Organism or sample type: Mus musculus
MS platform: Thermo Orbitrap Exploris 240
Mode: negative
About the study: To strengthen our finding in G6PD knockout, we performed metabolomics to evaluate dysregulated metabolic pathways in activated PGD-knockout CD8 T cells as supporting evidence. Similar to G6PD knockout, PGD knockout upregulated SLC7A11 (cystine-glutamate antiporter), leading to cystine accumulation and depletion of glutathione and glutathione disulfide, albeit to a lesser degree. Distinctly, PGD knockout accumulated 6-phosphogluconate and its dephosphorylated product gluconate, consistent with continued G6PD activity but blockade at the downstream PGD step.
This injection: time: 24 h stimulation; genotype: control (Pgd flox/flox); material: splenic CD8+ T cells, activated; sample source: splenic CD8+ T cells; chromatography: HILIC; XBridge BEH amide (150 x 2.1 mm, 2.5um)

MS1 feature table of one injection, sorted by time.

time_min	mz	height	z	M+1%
2.06	162.894	5.3e4	-	-
2.06	120.901	4.2e4	-	-
2.09	239.149	2.9e5	2	22
2.09	282.021	1.8e5	-	-
2.09	393.040	7.7e4	-	-
2.09	211.053	7.0e4	-	-
2.09	240.139	6.4e4	-	-
2.09	479.305	3.8e4	-	-
2.11	239.130	5.5e5	1	10
2.11	280.622	3.7e5	-	-
2.11	215.838	2.1e5	-	-
2.11	147.012	9.6e4	-	-
2.11	320.227	7.9e4	-	-
2.11	413.200	7.8e4	-	-
2.11	195.139	7.7e4	-	-
2.11	290.083	5.1e4	-	-
2.11	224.804	4.0e4	-	-
2.11	247.028	3.6e4	-	-
2.13	225.133	4.7e5	2	22
2.13	207.012	1.6e5	-	-
2.13	451.273	7.4e4	-	-
2.13	208.935	7.3e4	-	-
2.13	255.088	6.6e4	-	-
2.13	409.404	4.8e4	-	-
2.13	423.420	4.1e4	-	-
2.13	203.120	3.8e4	-	-
2.13	194.940	3.8e4	-	-
2.15	248.080	6.5e5	2	28
2.15	299.260	5.2e5	1	17
2.15	241.072	1.4e5	-	-
2.15	313.239	1.0e5	-	-
2.15	367.064	9.0e4	-	-
2.15	408.134	8.6e4	-	-
2.15	381.373	8.6e4	-	-
2.15	395.389	4.1e4	-	-
2.18	483.170	3.9e5	1	28
2.18	325.312	2.1e5	-	-
2.18	367.357	1.3e5	-	-
2.18	419.256	1.1e5	-	-
2.18	285.244	1.1e5	-	-
2.18	199.007	8.8e4	-	-
2.18	353.341	8.3e4	1	25
2.18	256.920	7.7e4	-	-
2.18	281.140	4.5e4	-	-
2.20	365.341	4.0e5	1	22
2.20	566.138	3.1e5	-	-
2.20	339.326	2.6e5	1	25
2.20	118.005	1.9e5	-	-
2.20	137.025	1.5e5	-	-
2.20	387.326	1.1e5	-	-
2.20	124.991	1.0e5	-	-
2.22	359.294	7.2e5	-	-
2.22	333.280	4.6e5	-	-
2.22	368.262	3.7e5	1	22
2.22	357.278	3.1e5	-	-
2.22	243.197	3.0e5	-	-
2.22	232.024	2.2e5	-	-
2.22	337.312	2.1e5	-	-
2.22	251.129	1.5e5	-	-
2.22	379.215	1.4e5	-	-
2.22	256.029	1.3e5	-	-
2.22	313.286	1.0e5	-	-
2.22	227.997	7.5e4	-	-
2.22	155.874	4.6e4	-	-
2.22	381.336	4.3e4	-	-
2.23	717.299	5.8e5	-	-
2.23	668.282	3.1e5	1	37
2.23	347.258	2.6e5	-	-
2.23	72.701	2.4e5	-	-
2.23	433.273	2.4e5	-	-
2.23	189.104	2.4e5	-	-
2.23	689.267	2.0e5	-	-
2.23	670.298	2.0e5	-	-
2.23	686.293	1.3e5	-	-
2.23	235.953	1.0e5	-	-
2.23	335.296	1.0e5	-	-
2.23	640.251	1.0e5	-	-
2.23	71.067	1.0e5	-	-
2.23	598.240	7.7e4	-	-
2.23	235.134	5.0e4	-	-
2.23	247.810	4.6e4	-	-
2.25	335.153	6.6e5	2	30
2.25	295.264	5.7e5	-	-
2.25	623.201	5.6e5	1	38
2.25	686.197	5.5e5	1	39
2.25	269.140	5.4e5	-	-
2.25	388.154	4.2e5	1	27
2.25	188.097	3.7e5	-	-
2.25	405.242	3.1e5	-	-
2.25	70.816	2.4e5	-	-
2.25	489.325	2.0e5	-	-
2.25	377.199	1.7e5	-	-
2.25	217.836	8.8e4	-	-
2.25	570.209	8.1e4	-	-
2.25	101.024	7.8e4	-	-
2.25	653.319	6.2e4	-	-
2.27	565.521	6.5e5	-	-
2.27	284.257	4.8e5	-	-
2.27	301.218	3.5e5	-	-
2.29	161.914	4.8e5	-	-
